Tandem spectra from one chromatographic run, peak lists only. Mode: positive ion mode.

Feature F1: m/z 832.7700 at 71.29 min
[355.284, 0.15]; [533.790, 0.21]; [535.752, 0.08]; [550.875, 0.08]; [559.674, 0.08]; [561.742, 0.86]; [566.836, 0.09]; [574.735, 0.17]; [575.713, 0.28]; [587.802, 0.19]; [798.249, 0.09]; [814.415, 0.09]; [815.096, 0.51]; [816.012, 1.00]

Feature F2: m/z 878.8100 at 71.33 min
[551.815, 0.02]; [577.780, 0.29]; [578.788, 0.96]; [579.786, 1.00]; [603.799, 0.10]; [604.761, 0.35]; [605.787, 0.42]; [606.852, 0.02]; [607.827, 0.02]; [633.814, 0.03]; [861.220, 0.03]; [862.112, 0.32]

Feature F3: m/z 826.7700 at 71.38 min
[523.777, 0.03]; [524.688, 0.06]; [525.715, 0.08]; [551.763, 0.23]; [552.741, 0.84]; [553.729, 1.00]; [580.796, 0.06]; [581.769, 0.09]

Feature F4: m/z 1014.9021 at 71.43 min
[419.805, 0.25]; [649.854, 0.23]; [662.018, 0.26]; [869.331, 0.23]; [907.367, 0.30]; [908.708, 0.49]; [911.241, 0.23]; [927.294, 0.44]; [953.498, 0.43]; [955.200, 0.66]; [957.331, 0.97]; [979.664, 0.36]; [997.314, 1.00]; [998.555, 0.23]

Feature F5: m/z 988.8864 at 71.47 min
[579.948, 0.22]; [603.793, 0.18]; [604.815, 0.21]; [605.681, 0.40]; [703.186, 0.16]; [731.970, 0.31]; [913.108, 0.21]; [926.249, 0.18]; [929.297, 0.22]; [931.404, 0.35]; [953.138, 0.16]; [970.290, 0.38]; [971.213, 1.00]; [972.141, 0.93]

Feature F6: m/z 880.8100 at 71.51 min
[577.793, 0.13]; [578.748, 0.44]; [579.746, 0.89]; [580.762, 1.00]; [581.764, 0.67]; [599.801, 0.20]; [604.845, 0.10]; [605.818, 0.32]; [606.775, 0.39]; [607.774, 0.41]; [608.853, 0.09]; [609.862, 0.09]; [625.852, 0.10]; [864.099, 0.40]

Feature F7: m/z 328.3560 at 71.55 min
[85.122, 0.30]; [109.920, 0.14]; [149.966, 0.07]; [174.144, 0.09]; [217.250, 0.10]; [239.881, 0.32]; [253.307, 0.12]; [269.266, 0.09]; [283.785, 0.18]; [293.685, 0.29]; [295.339, 0.14]; [311.160, 1.00]; [312.028, 0.20]; [322.015, 0.07]

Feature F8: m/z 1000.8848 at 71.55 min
[558.816, 0.26]; [577.750, 0.42]; [601.798, 0.24]; [603.930, 0.41]; [622.801, 0.28]; [628.798, 0.27]; [648.894, 0.26]; [729.096, 0.28]; [731.470, 0.29]; [945.017, 0.25]; [955.250, 0.39]; [965.832, 0.37]; [983.307, 1.00]; [984.306, 0.38]

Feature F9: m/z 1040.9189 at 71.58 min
[562.823, 0.25]; [605.739, 0.23]; [674.994, 0.43]; [702.864, 0.39]; [758.634, 0.22]; [801.049, 0.26]; [911.113, 0.28]; [981.477, 0.24]; [984.224, 0.25]; [985.179, 0.32]; [1005.379, 0.46]; [1009.375, 0.38]; [1022.574, 0.49]; [1023.418, 1.00]

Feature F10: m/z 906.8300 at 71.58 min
[578.820, 0.06]; [579.731, 0.06]; [580.781, 0.08]; [603.710, 0.05]; [604.751, 0.32]; [605.737, 0.77]; [606.733, 1.00]; [607.751, 0.61]; [608.879, 0.06]; [625.794, 0.15]; [632.859, 0.09]; [633.859, 0.07]; [889.431, 0.13]; [890.195, 0.45]

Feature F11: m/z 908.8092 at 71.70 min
[597.744, 0.05]; [599.714, 0.31]; [600.715, 0.14]; [601.763, 0.04]; [603.726, 0.07]; [623.703, 0.33]; [624.730, 0.17]; [625.735, 1.00]; [626.741, 0.52]; [627.733, 0.25]; [628.707, 0.13]; [651.717, 0.30]; [652.734, 0.13]; [653.750, 0.07]

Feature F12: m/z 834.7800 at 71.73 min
[355.328, 0.16]; [549.800, 0.24]; [550.736, 0.39]; [551.713, 0.60]; [564.969, 0.31]; [565.858, 0.24]; [566.915, 0.23]; [576.856, 0.71]; [577.787, 1.00]; [578.832, 0.15]; [777.176, 0.15]; [799.882, 0.30]; [817.226, 0.36]; [818.075, 0.37]

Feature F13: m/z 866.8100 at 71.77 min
[564.717, 0.32]; [565.733, 0.66]; [566.733, 1.00]; [567.717, 0.92]; [577.747, 0.22]; [578.726, 0.69]; [579.716, 0.89]; [581.841, 0.15]; [591.761, 0.26]; [592.755, 0.80]; [593.765, 0.94]; [606.774, 0.18]; [607.747, 0.26]; [850.036, 0.34]

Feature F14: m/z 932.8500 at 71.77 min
[580.831, 0.09]; [605.853, 0.14]; [606.765, 0.13]; [607.747, 0.12]; [608.806, 0.08]; [629.854, 0.12]; [630.757, 0.22]; [631.785, 0.38]; [632.789, 0.34]; [633.791, 0.25]; [651.826, 0.11]; [898.124, 0.13]; [915.118, 0.52]; [916.094, 1.00]

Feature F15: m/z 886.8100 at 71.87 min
[528.795, 0.04]; [552.827, 0.06]; [579.863, 0.04]; [580.747, 0.11]; [601.710, 0.39]; [602.761, 0.88]; [603.766, 1.00]; [604.758, 0.16]; [605.790, 0.13]; [629.795, 0.17]; [630.836, 0.22]; [868.207, 0.20]; [869.126, 0.45]; [870.060, 0.44]

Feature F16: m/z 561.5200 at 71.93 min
[123.148, 0.31]; [152.937, 0.06]; [163.195, 0.28]; [293.309, 0.12]; [308.033, 0.22]; [435.688, 0.10]; [477.757, 0.11]; [502.048, 0.06]; [503.572, 0.10]; [514.522, 0.05]; [519.838, 0.05]; [542.678, 0.12]; [543.858, 1.00]; [544.708, 0.15]

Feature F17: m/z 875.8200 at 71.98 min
[552.832, 0.33]; [575.807, 0.70]; [576.745, 0.84]; [577.854, 0.38]; [578.875, 0.34]; [601.843, 0.30]; [602.889, 0.71]; [603.903, 0.23]; [604.818, 0.44]; [619.985, 0.22]; [834.056, 0.25]; [857.348, 0.41]; [858.219, 1.00]; [859.251, 0.90]

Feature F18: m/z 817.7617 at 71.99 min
[184.201, 0.03]; [293.331, 0.05]; [535.682, 0.37]; [549.681, 0.21]; [561.714, 1.00]; [562.981, 0.04]; [563.748, 0.77]; [564.598, 0.02]; [575.701, 0.13]; [577.757, 0.02]; [589.744, 0.32]; [632.837, 0.03]; [800.041, 0.14]; [800.822, 0.03]

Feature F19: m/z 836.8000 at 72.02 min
[535.809, 0.41]; [536.799, 0.54]; [537.779, 0.54]; [539.854, 0.19]; [562.854, 0.44]; [563.837, 0.50]; [564.831, 0.46]; [565.729, 0.59]; [576.915, 0.16]; [577.745, 0.20]; [591.837, 0.17]; [777.941, 0.26]; [819.192, 0.79]; [820.127, 1.00]

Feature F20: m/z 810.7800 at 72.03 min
[347.415, 0.07]; [523.716, 0.09]; [537.725, 0.69]; [551.783, 0.16]; [565.879, 0.14]; [593.865, 0.09]; [681.986, 0.08]; [750.560, 0.10]; [751.970, 0.13]; [752.856, 0.11]; [755.014, 0.35]; [793.121, 1.00]; [794.096, 0.14]; [802.542, 0.07]

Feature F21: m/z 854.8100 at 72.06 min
[551.771, 0.18]; [552.750, 0.65]; [553.725, 0.64]; [554.524, 0.03]; [579.841, 0.27]; [580.788, 0.80]; [581.777, 1.00]; [582.720, 0.02]; [837.142, 0.02]

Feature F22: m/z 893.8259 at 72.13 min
[95.085, 1.00]; [106.913, 0.44]; [109.102, 0.64]; [121.101, 0.43]; [123.117, 0.34]; [289.252, 0.67]; [339.291, 0.87]; [418.837, 0.34]; [489.204, 0.33]; [537.504, 0.65]; [553.510, 0.38]; [564.656, 0.39]; [657.480, 0.40]; [763.830, 0.42]

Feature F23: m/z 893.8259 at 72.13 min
[339.392, 0.14]; [537.631, 0.20]; [565.850, 0.14]; [577.833, 0.22]; [592.886, 0.21]; [593.767, 0.19]; [594.829, 0.21]; [605.838, 0.21]; [606.802, 0.17]; [611.709, 0.26]; [620.877, 0.17]; [763.146, 1.00]; [875.475, 0.14]; [876.187, 0.51]

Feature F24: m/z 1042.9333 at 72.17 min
[427.505, 0.12]; [503.601, 0.23]; [788.532, 0.19]; [953.124, 0.18]; [956.379, 0.14]; [971.306, 0.19]; [997.580, 0.17]; [998.592, 0.17]; [1008.394, 0.21]; [1010.362, 0.14]; [1011.044, 0.14]; [1024.841, 0.34]; [1025.444, 1.00]; [1026.410, 0.32]

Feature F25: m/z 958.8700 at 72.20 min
[603.772, 0.19]; [604.768, 0.32]; [605.768, 0.16]; [629.789, 0.16]; [630.802, 0.36]; [631.786, 0.31]; [632.784, 0.35]; [633.777, 0.22]; [657.865, 0.35]; [658.835, 1.00]; [659.834, 0.69]; [924.149, 0.13]; [941.091, 0.81]; [942.132, 0.99]

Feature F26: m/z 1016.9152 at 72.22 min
[551.907, 0.33]; [560.594, 0.21]; [605.630, 0.22]; [606.763, 0.20]; [708.551, 0.22]; [735.053, 0.34]; [762.697, 0.25]; [874.415, 0.18]; [943.220, 0.31]; [954.356, 0.35]; [958.481, 0.18]; [998.521, 0.42]; [999.386, 1.00]; [1000.283, 0.36]

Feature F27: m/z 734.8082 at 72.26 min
[184.149, 0.03]; [715.794, 0.04]; [717.154, 0.21]; [717.990, 1.00]

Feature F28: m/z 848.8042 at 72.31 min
[547.655, 0.06]; [549.808, 1.00]; [551.788, 0.24]; [563.889, 0.20]; [575.032, 0.06]; [575.768, 0.57]; [577.820, 0.97]; [589.794, 0.07]; [592.931, 0.11]; [603.862, 0.17]; [605.824, 0.05]; [814.152, 0.23]; [831.312, 0.31]; [832.161, 0.60]

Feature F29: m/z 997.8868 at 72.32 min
[280.945, 0.55]; [426.884, 0.48]; [460.228, 0.61]; [483.038, 0.49]; [588.046, 0.65]; [745.507, 1.00]; [992.568, 0.49]

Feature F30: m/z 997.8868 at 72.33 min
[659.843, 0.07]; [679.001, 0.08]; [745.754, 0.10]; [755.842, 0.06]; [826.257, 0.05]; [938.199, 0.12]; [939.191, 0.10]; [940.395, 0.11]; [952.360, 0.08]; [957.809, 0.07]; [962.351, 0.05]; [966.325, 0.06]; [980.255, 1.00]; [981.213, 0.53]

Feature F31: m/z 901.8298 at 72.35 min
[109.102, 0.05]; [123.118, 0.04]; [141.006, 0.04]; [184.073, 1.00]; [185.077, 0.10]; [187.119, 0.04]; [189.010, 0.04]; [250.018, 0.04]; [366.115, 0.04]; [494.513, 0.04]; [540.161, 0.04]; [543.589, 0.04]; [702.103, 0.04]; [893.917, 0.04]

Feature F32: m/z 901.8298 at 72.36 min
[577.851, 0.15]; [578.807, 0.29]; [601.846, 0.21]; [602.714, 0.35]; [603.866, 0.30]; [604.726, 0.35]; [616.856, 0.15]; [619.743, 0.25]; [631.815, 0.15]; [841.212, 0.14]; [866.333, 0.13]; [883.321, 0.69]; [884.204, 1.00]; [885.161, 0.81]

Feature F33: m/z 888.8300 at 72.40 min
[537.786, 0.04]; [564.068, 0.04]; [564.873, 0.03]; [565.887, 0.06]; [577.887, 0.06]; [603.786, 0.38]; [604.783, 0.99]; [605.776, 1.00]; [606.619, 0.09]; [630.927, 0.03]; [631.791, 0.09]; [854.241, 0.03]; [871.190, 0.14]; [872.212, 0.31]

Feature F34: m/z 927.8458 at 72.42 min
[589.758, 0.06]; [603.786, 0.14]; [617.916, 0.11]; [629.800, 0.06]; [643.832, 0.10]; [644.714, 0.06]; [645.830, 0.14]; [673.763, 0.06]; [871.253, 0.06]; [882.273, 0.18]; [892.364, 0.06]; [909.330, 0.24]; [910.232, 1.00]; [911.198, 0.22]

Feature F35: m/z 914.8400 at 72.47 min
[563.876, 0.08]; [579.826, 0.07]; [580.816, 0.09]; [591.819, 0.11]; [602.844, 0.10]; [603.764, 0.26]; [629.803, 0.69]; [630.799, 1.00]; [631.797, 0.89]; [657.869, 0.22]; [658.828, 0.14]; [896.187, 0.38]; [897.168, 0.80]; [898.097, 0.96]

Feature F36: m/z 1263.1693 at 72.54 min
[301.703, 0.42]; [653.033, 0.27]; [659.197, 0.26]; [699.947, 0.47]; [820.660, 0.34]; [1063.824, 0.30]; [1078.720, 0.45]; [1104.128, 0.48]; [1204.377, 0.26]; [1208.867, 0.33]; [1220.669, 1.00]; [1232.652, 0.64]; [1234.480, 0.36]; [1246.753, 0.93]

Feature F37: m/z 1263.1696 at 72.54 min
[625.936, 0.32]; [680.953, 0.26]; [687.732, 0.26]; [702.864, 1.00]; [742.006, 0.31]; [813.699, 0.32]; [931.612, 0.39]; [978.381, 0.27]; [1008.629, 0.24]; [1066.909, 0.32]; [1136.616, 0.23]; [1220.484, 0.23]; [1244.729, 0.29]; [1245.737, 0.95]

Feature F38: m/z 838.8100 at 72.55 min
[386.418, 0.12]; [537.908, 0.44]; [539.758, 0.17]; [551.848, 0.44]; [564.751, 0.28]; [565.720, 0.89]; [579.760, 0.15]; [708.146, 0.11]; [761.763, 0.16]; [780.028, 0.16]; [780.997, 0.16]; [791.791, 0.20]; [821.019, 0.63]; [822.125, 1.00]

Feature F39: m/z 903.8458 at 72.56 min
[578.750, 0.15]; [579.779, 0.07]; [580.829, 0.14]; [593.900, 0.06]; [602.748, 0.05]; [603.764, 0.93]; [604.851, 1.00]; [605.809, 0.15]; [606.811, 0.09]; [630.790, 0.13]; [868.235, 0.07]; [869.122, 0.16]; [886.162, 0.33]; [887.135, 0.66]

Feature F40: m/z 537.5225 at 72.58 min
[122.980, 0.02]; [127.097, 0.12]; [141.164, 0.20]; [182.997, 0.03]; [240.132, 0.04]; [281.337, 1.00]; [355.661, 0.05]; [412.504, 0.03]; [504.438, 0.05]; [505.364, 0.04]; [518.676, 0.05]; [519.772, 0.13]; [520.394, 0.32]; [521.442, 0.08]

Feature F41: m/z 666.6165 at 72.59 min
[328.652, 0.07]; [353.667, 0.41]; [357.762, 0.13]; [367.757, 0.08]; [370.406, 0.22]; [493.282, 0.12]; [524.871, 0.06]; [576.979, 0.07]; [631.617, 0.09]; [648.098, 1.00]; [649.017, 0.72]; [649.821, 0.67]

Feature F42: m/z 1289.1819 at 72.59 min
[674.878, 0.40]; [890.682, 0.32]; [968.236, 0.41]; [1032.325, 0.35]; [1034.381, 0.35]; [1062.655, 0.49]; [1098.572, 0.74]; [1209.044, 0.39]; [1230.476, 0.47]; [1245.782, 0.57]; [1254.775, 0.58]; [1263.750, 0.38]; [1272.603, 1.00]; [1273.434, 0.42]

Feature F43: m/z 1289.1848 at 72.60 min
[543.595, 0.44]; [619.288, 0.33]; [629.925, 1.00]; [652.213, 0.75]; [685.100, 0.36]; [702.861, 0.76]; [777.022, 0.51]; [967.034, 0.35]; [1004.306, 0.29]; [1201.546, 0.57]; [1227.589, 0.30]; [1253.399, 0.59]; [1271.021, 0.44]; [1271.650, 0.80]

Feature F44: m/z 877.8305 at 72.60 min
[552.749, 0.02]; [575.731, 0.05]; [576.734, 0.08]; [577.720, 0.51]; [578.727, 1.00]; [579.780, 0.04]; [580.691, 0.03]; [603.760, 0.21]; [604.729, 0.44]; [605.758, 0.06]; [606.750, 0.08]; [860.081, 0.03]; [861.109, 0.23]

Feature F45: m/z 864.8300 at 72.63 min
[537.598, 0.10]; [563.782, 0.58]; [564.881, 0.67]; [565.848, 0.75]; [577.760, 0.11]; [579.857, 0.17]; [590.836, 0.27]; [591.826, 0.45]; [594.032, 0.07]; [604.723, 0.10]; [830.149, 0.09]; [847.259, 0.22]; [848.088, 1.00]; [849.087, 0.11]

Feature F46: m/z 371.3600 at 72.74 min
[147.170, 0.54]; [162.179, 1.00]; [195.024, 0.41]; [243.282, 0.39]; [246.257, 0.69]; [329.338, 0.68]

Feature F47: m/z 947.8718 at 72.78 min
[592.793, 0.25]; [619.800, 0.19]; [620.803, 0.17]; [632.883, 0.25]; [645.877, 0.26]; [646.789, 0.32]; [647.876, 0.42]; [648.823, 0.61]; [650.896, 0.16]; [660.877, 0.24]; [892.194, 0.21]; [929.304, 0.44]; [930.227, 1.00]; [931.198, 0.52]

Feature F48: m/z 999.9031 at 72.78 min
[629.813, 0.08]; [675.742, 0.10]; [699.810, 0.11]; [700.877, 0.14]; [707.253, 0.13]; [940.206, 0.17]; [944.111, 0.13]; [953.222, 0.27]; [964.326, 0.09]; [965.171, 0.12]; [981.386, 0.38]; [982.313, 1.00]; [983.322, 0.73]; [984.177, 0.10]

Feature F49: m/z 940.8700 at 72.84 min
[589.768, 0.33]; [617.845, 0.03]; [629.824, 0.04]; [641.881, 0.16]; [654.791, 0.05]; [655.835, 0.15]; [656.901, 0.08]; [657.820, 0.12]; [682.953, 0.09]; [683.909, 0.11]; [882.229, 0.04]; [922.357, 0.08]; [923.475, 0.18]; [924.188, 1.00]

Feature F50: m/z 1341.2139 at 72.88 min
[528.517, 0.14]; [639.947, 0.20]; [736.883, 0.47]; [737.929, 1.00]; [738.967, 0.40]; [753.920, 0.23]; [764.835, 0.29]; [780.895, 0.59]; [783.063, 0.15]; [1038.840, 0.17]; [1075.547, 0.18]; [1225.485, 0.13]; [1292.670, 0.12]; [1323.656, 0.59]

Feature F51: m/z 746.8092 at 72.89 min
[95.085, 0.02]; [97.101, 0.03]; [109.101, 0.03]; [111.117, 0.03]; [123.117, 0.03]; [184.073, 1.00]; [340.357, 0.03]; [564.644, 0.07]; [605.552, 0.05]; [728.753, 0.02]; [746.810, 0.60]

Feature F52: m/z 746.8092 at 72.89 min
[184.122, 0.24]; [338.662, 0.05]; [547.581, 0.04]; [564.925, 0.70]; [604.781, 0.06]; [605.863, 0.76]; [606.698, 0.05]; [686.574, 0.06]; [688.903, 0.04]; [702.864, 0.06]; [711.041, 0.07]; [712.081, 0.18]; [729.011, 0.81]; [730.076, 1.00]

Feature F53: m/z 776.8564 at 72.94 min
[758.192, 0.04]; [759.166, 0.27]; [760.067, 1.00]

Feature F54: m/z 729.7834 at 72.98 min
[165.103, 0.06]; [435.653, 0.07]; [463.795, 0.06]; [477.725, 0.10]; [491.816, 0.08]; [533.737, 0.07]; [547.777, 0.06]; [617.843, 0.07]; [645.885, 0.07]; [659.916, 0.07]; [674.084, 0.07]; [711.139, 0.09]; [712.039, 1.00]; [712.968, 0.07]

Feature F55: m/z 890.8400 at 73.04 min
[577.799, 0.27]; [591.629, 0.40]; [603.735, 0.31]; [604.737, 0.77]; [605.811, 1.00]; [606.808, 0.67]; [607.742, 0.77]; [617.834, 0.29]; [632.892, 0.37]; [633.799, 0.47]; [830.959, 0.11]; [856.192, 0.23]; [872.919, 0.82]; [874.199, 0.73]

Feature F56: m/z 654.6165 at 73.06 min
[339.651, 0.13]; [365.432, 0.10]; [366.347, 0.14]; [566.694, 0.09]; [580.744, 0.18]; [594.691, 0.38]; [596.797, 0.13]; [597.654, 0.19]; [599.338, 0.11]; [619.898, 0.12]; [636.542, 0.82]; [637.686, 1.00]; [645.494, 0.19]; [646.648, 0.18]

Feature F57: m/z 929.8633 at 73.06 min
[577.738, 0.13]; [604.866, 0.13]; [606.924, 0.13]; [630.022, 0.13]; [630.892, 0.19]; [647.886, 0.17]; [673.948, 0.21]; [869.838, 0.16]; [873.113, 0.52]; [874.212, 0.27]; [894.162, 0.21]; [911.286, 0.46]; [912.282, 1.00]; [913.134, 0.84]

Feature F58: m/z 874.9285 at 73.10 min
[564.730, 0.12]; [575.712, 0.29]; [577.693, 0.08]; [590.772, 0.07]; [592.766, 0.13]; [603.749, 0.16]; [606.786, 0.08]; [618.784, 0.15]; [638.949, 0.08]; [822.193, 0.09]; [839.419, 0.08]; [840.147, 1.00]; [857.189, 0.31]; [858.134, 0.35]

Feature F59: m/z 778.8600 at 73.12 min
[479.741, 0.02]; [637.880, 0.03]; [720.834, 0.02]; [743.869, 0.11]; [760.042, 0.07]; [761.210, 0.42]; [762.058, 1.00]

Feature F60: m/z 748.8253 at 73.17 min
[184.073, 1.00]; [185.077, 0.03]; [244.264, 0.02]; [272.294, 0.06]; [296.330, 0.02]; [300.326, 0.09]; [338.377, 0.02]; [356.387, 0.06]; [730.813, 0.02]; [748.826, 0.65]

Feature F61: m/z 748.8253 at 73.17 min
[184.184, 0.35]; [185.177, 0.04]; [424.717, 0.03]; [553.198, 0.03]; [606.853, 0.03]; [607.786, 0.10]; [688.931, 0.05]; [689.844, 0.06]; [690.806, 0.05]; [712.882, 0.04]; [713.879, 0.04]; [730.905, 1.00]; [732.047, 0.92]; [733.229, 0.03]

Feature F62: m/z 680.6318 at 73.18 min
[184.074, 0.27]; [282.315, 0.26]; [310.346, 0.19]; [338.377, 0.31]; [339.383, 0.36]; [344.354, 0.16]; [356.389, 0.85]; [357.392, 0.88]; [366.410, 0.33]; [367.408, 0.21]; [492.550, 1.00]; [520.581, 0.81]; [590.662, 0.47]; [661.737, 0.32]

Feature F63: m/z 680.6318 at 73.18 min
[383.322, 0.11]; [492.722, 0.58]; [520.840, 0.60]; [521.752, 0.30]; [522.814, 0.13]; [590.950, 0.61]; [604.720, 0.07]; [620.866, 0.15]; [624.806, 0.15]; [635.009, 0.06]; [645.660, 0.06]; [662.004, 0.27]; [662.840, 1.00]; [663.893, 0.40]

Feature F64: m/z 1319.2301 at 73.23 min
[448.549, 0.22]; [530.632, 0.20]; [709.855, 0.23]; [782.109, 0.37]; [840.232, 0.35]; [854.625, 0.25]; [960.933, 0.20]; [991.252, 0.21]; [1232.591, 0.23]; [1234.499, 0.29]; [1287.098, 0.21]; [1302.073, 0.22]; [1302.813, 1.00]; [1309.074, 0.20]

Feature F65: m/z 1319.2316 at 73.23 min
[420.681, 0.25]; [571.476, 0.26]; [589.665, 0.35]; [709.060, 0.30]; [731.050, 0.30]; [758.906, 0.33]; [788.701, 0.25]; [958.230, 0.23]; [1125.969, 0.32]; [1146.578, 0.29]; [1229.977, 0.39]; [1247.473, 0.35]; [1301.283, 1.00]; [1301.919, 0.42]

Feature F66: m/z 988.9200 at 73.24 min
[576.759, 0.05]; [603.778, 0.30]; [604.787, 0.52]; [605.771, 0.16]; [631.764, 0.05]; [632.791, 0.09]; [659.817, 0.05]; [660.865, 0.14]; [687.967, 0.40]; [688.898, 1.00]; [689.861, 0.38]; [716.933, 0.08]; [971.214, 0.39]; [972.199, 0.20]

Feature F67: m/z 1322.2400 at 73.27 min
[766.065, 0.20]; [983.250, 1.00]; [1039.679, 0.14]; [1070.262, 0.18]; [1082.441, 0.26]; [1124.118, 0.18]; [1133.924, 0.20]; [1145.434, 0.16]; [1180.461, 0.15]; [1263.555, 0.20]; [1265.424, 0.17]; [1286.869, 0.16]; [1304.647, 0.18]; [1306.851, 0.16]

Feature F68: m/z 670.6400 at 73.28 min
[301.189, 0.13]; [369.671, 1.00]; [526.056, 0.20]; [551.710, 0.09]; [552.980, 0.13]; [553.866, 0.92]; [563.345, 0.09]; [577.874, 0.09]; [612.318, 0.15]; [614.247, 0.09]; [634.784, 0.10]; [635.748, 0.35]; [652.877, 0.63]; [653.880, 0.50]

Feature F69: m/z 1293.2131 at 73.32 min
[718.534, 0.42]; [734.170, 0.79]; [736.418, 0.68]; [768.889, 0.50]; [1028.243, 0.66]; [1042.085, 0.47]; [1110.652, 0.42]; [1192.804, 0.48]; [1232.813, 0.46]; [1244.588, 0.48]; [1267.666, 0.65]; [1275.773, 1.00]; [1277.746, 0.49]; [1287.827, 0.76]

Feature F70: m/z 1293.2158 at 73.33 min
[270.761, 0.31]; [431.651, 0.35]; [584.486, 0.30]; [710.961, 0.30]; [733.069, 0.33]; [1024.570, 0.35]; [1040.242, 0.81]; [1041.948, 0.57]; [1067.413, 0.55]; [1233.731, 0.32]; [1256.490, 0.44]; [1257.936, 0.42]; [1275.123, 0.70]; [1275.854, 1.00]

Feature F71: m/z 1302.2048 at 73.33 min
[561.807, 0.13]; [637.629, 0.48]; [638.881, 1.00]; [640.181, 0.19]; [665.979, 0.68]; [667.107, 0.62]; [977.470, 0.11]; [1243.661, 0.15]; [1245.322, 0.17]; [1247.573, 0.17]; [1271.655, 0.14]; [1284.887, 0.21]; [1285.723, 0.37]; [1295.180, 0.13]

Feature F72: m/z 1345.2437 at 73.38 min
[351.742, 0.13]; [740.043, 0.27]; [785.032, 0.32]; [1085.658, 0.14]; [1182.825, 0.27]; [1191.548, 0.22]; [1197.617, 0.14]; [1240.674, 0.19]; [1288.127, 0.15]; [1291.133, 0.13]; [1313.864, 0.16]; [1326.481, 0.14]; [1327.788, 1.00]; [1328.897, 0.18]

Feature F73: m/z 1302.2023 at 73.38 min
[618.862, 0.04]; [636.976, 0.58]; [637.884, 0.88]; [638.926, 0.25]; [664.928, 0.82]; [665.937, 1.00]; [667.072, 0.26]; [1037.566, 0.06]; [1123.381, 0.05]; [1163.254, 0.03]; [1237.384, 0.03]; [1248.456, 0.04]; [1283.790, 0.04]; [1284.686, 0.11]

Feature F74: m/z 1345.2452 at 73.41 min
[512.609, 0.35]; [728.855, 0.40]; [736.966, 0.40]; [993.331, 0.22]; [1136.246, 0.24]; [1139.696, 0.43]; [1173.557, 0.33]; [1209.689, 0.46]; [1234.250, 0.25]; [1239.467, 0.25]; [1286.049, 0.25]; [1289.770, 0.22]; [1329.450, 1.00]; [1330.108, 0.37]

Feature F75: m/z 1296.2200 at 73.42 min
[655.806, 0.15]; [682.799, 0.14]; [710.108, 0.15]; [858.003, 0.18]; [864.322, 0.16]; [989.545, 0.22]; [1040.883, 0.16]; [1043.079, 0.17]; [1044.199, 0.51]; [1128.426, 0.35]; [1205.840, 0.23]; [1260.610, 0.41]; [1278.610, 1.00]; [1279.514, 0.46]

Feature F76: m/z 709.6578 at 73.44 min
[340.419, 0.21]; [423.503, 0.59]; [520.780, 0.56]; [521.785, 0.48]; [576.734, 0.22]; [578.385, 0.28]; [579.054, 0.48]; [651.693, 0.27]; [652.777, 0.21]; [653.824, 0.43]; [664.543, 0.25]; [691.091, 0.56]; [691.949, 0.95]; [693.006, 1.00]

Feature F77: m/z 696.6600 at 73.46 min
[372.423, 0.15]; [521.876, 0.37]; [522.811, 0.15]; [538.670, 0.13]; [588.705, 0.14]; [592.923, 0.16]; [595.947, 0.12]; [607.078, 0.20]; [608.732, 0.24]; [636.750, 0.19]; [638.740, 0.34]; [677.834, 0.20]; [679.018, 1.00]; [679.944, 0.95]

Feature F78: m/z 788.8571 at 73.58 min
[97.101, 0.02]; [109.101, 0.03]; [111.117, 0.02]; [123.117, 0.02]; [184.073, 1.00]; [185.077, 0.03]; [284.294, 0.07]; [788.857, 0.38]

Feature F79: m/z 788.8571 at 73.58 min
[184.113, 0.26]; [552.936, 0.15]; [603.883, 0.22]; [647.823, 0.03]; [728.254, 0.04]; [728.952, 0.07]; [730.002, 0.03]; [730.935, 0.06]; [753.092, 0.04]; [754.114, 0.15]; [770.215, 0.13]; [771.077, 0.69]; [772.097, 1.00]; [772.805, 0.05]

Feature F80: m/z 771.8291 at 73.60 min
[505.779, 0.08]; [547.812, 0.07]; [561.839, 0.07]; [589.945, 0.07]; [603.920, 0.08]; [617.909, 0.10]; [630.830, 0.07]; [631.917, 0.08]; [645.922, 0.07]; [673.872, 0.07]; [687.970, 0.11]; [702.033, 0.08]; [715.938, 0.09]; [754.048, 1.00]

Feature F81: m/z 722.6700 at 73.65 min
[184.153, 0.29]; [492.727, 0.09]; [581.750, 0.10]; [646.882, 0.11]; [661.879, 0.10]; [662.822, 0.14]; [664.005, 0.14]; [664.789, 0.26]; [665.937, 0.12]; [686.790, 0.10]; [704.098, 0.66]; [704.968, 0.97]; [705.858, 1.00]; [706.657, 0.08]

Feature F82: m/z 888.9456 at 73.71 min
[95.086, 0.53]; [109.101, 0.38]; [111.117, 0.43]; [137.132, 0.48]; [154.123, 0.43]; [155.118, 0.72]; [184.073, 0.57]; [298.771, 0.39]; [323.331, 0.43]; [340.353, 0.36]; [368.388, 1.00]; [620.591, 0.49]; [741.225, 0.39]; [870.942, 0.87]

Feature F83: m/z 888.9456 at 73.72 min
[620.876, 0.04]; [776.238, 0.02]; [836.162, 0.03]; [854.202, 0.10]; [870.302, 0.03]; [871.220, 0.17]; [872.190, 1.00]

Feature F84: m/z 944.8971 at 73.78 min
[563.693, 0.19]; [589.738, 0.12]; [591.803, 0.12]; [619.860, 0.10]; [645.821, 0.24]; [659.853, 0.07]; [671.847, 0.10]; [673.922, 0.11]; [685.932, 0.08]; [909.227, 0.07]; [910.325, 0.12]; [926.269, 0.17]; [927.295, 0.53]; [928.199, 1.00]

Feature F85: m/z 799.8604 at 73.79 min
[477.775, 0.11]; [533.744, 0.11]; [547.645, 0.14]; [561.794, 0.11]; [575.952, 0.13]; [603.825, 0.11]; [631.938, 0.14]; [645.981, 0.13]; [667.999, 0.13]; [669.012, 0.16]; [674.006, 0.10]; [716.070, 0.16]; [730.052, 0.11]; [782.067, 1.00]

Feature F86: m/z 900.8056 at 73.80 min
[601.859, 0.03]; [664.929, 1.00]; [665.596, 0.04]; [842.140, 0.03]; [843.172, 0.05]; [864.268, 0.04]; [865.253, 0.05]; [882.215, 0.11]; [883.264, 0.17]; [884.121, 0.03]

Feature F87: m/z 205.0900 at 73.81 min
[109.149, 0.21]; [145.046, 0.10]; [148.111, 0.26]; [153.874, 0.08]; [161.002, 0.07]; [163.208, 1.00]; [164.099, 0.10]; [187.180, 0.61]; [202.107, 0.23]

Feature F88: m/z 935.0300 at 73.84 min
[661.877, 0.03]; [880.047, 0.02]; [899.276, 0.14]; [900.255, 0.14]; [916.222, 0.06]; [917.260, 1.00]; [918.204, 0.09]

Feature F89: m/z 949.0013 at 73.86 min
[549.780, 0.36]; [593.019, 0.53]; [647.915, 0.14]; [650.006, 0.31]; [663.885, 0.14]; [675.954, 0.36]; [677.958, 0.71]; [691.969, 0.14]; [884.323, 0.22]; [896.389, 0.14]; [914.283, 0.30]; [930.447, 0.24]; [931.352, 1.00]; [932.233, 0.31]

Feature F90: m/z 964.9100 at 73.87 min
[552.753, 0.26]; [577.758, 0.31]; [578.775, 0.60]; [579.784, 0.37]; [580.754, 0.20]; [606.816, 0.18]; [662.898, 0.38]; [663.900, 0.43]; [664.908, 0.57]; [665.904, 0.36]; [689.970, 0.28]; [690.940, 1.00]; [691.938, 0.73]; [947.228, 0.20]

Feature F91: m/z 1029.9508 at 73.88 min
[660.752, 0.08]; [730.128, 0.09]; [731.060, 0.09]; [872.302, 0.07]; [929.289, 0.17]; [930.320, 0.18]; [970.266, 0.09]; [972.404, 0.09]; [994.326, 0.10]; [995.414, 0.09]; [1000.242, 0.21]; [1011.752, 0.31]; [1012.438, 0.96]; [1013.350, 1.00]

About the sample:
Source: Homo sapiens
Mass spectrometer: LTQ Orbitrap Velos
Method: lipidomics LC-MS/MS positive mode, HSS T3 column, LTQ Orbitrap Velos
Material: primary human airway epithelial cells
Time: 48 h
Treatment: mock infection
Project: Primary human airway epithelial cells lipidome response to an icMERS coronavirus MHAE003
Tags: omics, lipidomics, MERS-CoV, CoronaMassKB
